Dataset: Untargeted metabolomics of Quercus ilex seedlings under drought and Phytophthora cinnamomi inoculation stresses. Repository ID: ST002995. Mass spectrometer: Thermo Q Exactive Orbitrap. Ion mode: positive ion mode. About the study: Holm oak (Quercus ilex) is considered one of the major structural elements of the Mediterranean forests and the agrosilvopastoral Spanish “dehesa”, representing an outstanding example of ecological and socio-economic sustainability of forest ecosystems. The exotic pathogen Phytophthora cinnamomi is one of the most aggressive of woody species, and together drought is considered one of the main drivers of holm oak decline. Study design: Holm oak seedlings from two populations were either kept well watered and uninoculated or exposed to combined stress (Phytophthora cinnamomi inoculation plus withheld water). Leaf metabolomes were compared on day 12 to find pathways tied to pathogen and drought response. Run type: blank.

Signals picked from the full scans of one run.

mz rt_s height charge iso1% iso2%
427.432 799 2.2e5 - - -
171.993 799 1.3e6 - - -
139.953 799 8.8e5 - - -
281.911 799 7.2e5 - - -
94.955 799 6.4e5 - - -
190.989 799 4.1e5 - - -
180.979 799 3.9e5 - - -
298.960 799 3.9e5 - - -
251.909 799 3.7e5 - - -
173.977 799 1.1e6 - - -
198.007 799 9.6e5 - - -
107.028 799 7.5e5 - - -
257.959 799 6.4e5 - - -
117.991 799 4.9e5 - - -
139.112 799 3.0e5 - - -
203.008 799 2.8e5 - - -
171.138 799 2.6e5 - - -
197.003 799 1.0e6 - - -
223.997 799 7.8e5 - - -
173.035 799 4.8e5 - - -
223.950 799 3.5e5 - - -
104.107 799 2.7e5 - - -
398.862 800 1.3e6 - - -
151.969 800 2.4e5 - - -
158.997 800 1.4e6 - - -
245.979 800 4.6e5 - - -
153.911 800 2.6e5 - - -
117.971 800 1.2e6 - - -
213.952 800 1.2e6 - - -
266.934 800 9.9e5 - - -
143.999 800 8.3e5 - - -
245.985 800 7.9e5 - - -
347.899 800 7.9e5 - - -
198.001 800 3.0e5 - - -
134.994 801 1.8e6 - - -
272.917 801 7.8e5 - - -
323.880 801 5.9e5 - - -
375.851 801 3.6e5 - - -
208.023 801 3.3e5 - - -
96.953 801 2.8e5 - - -
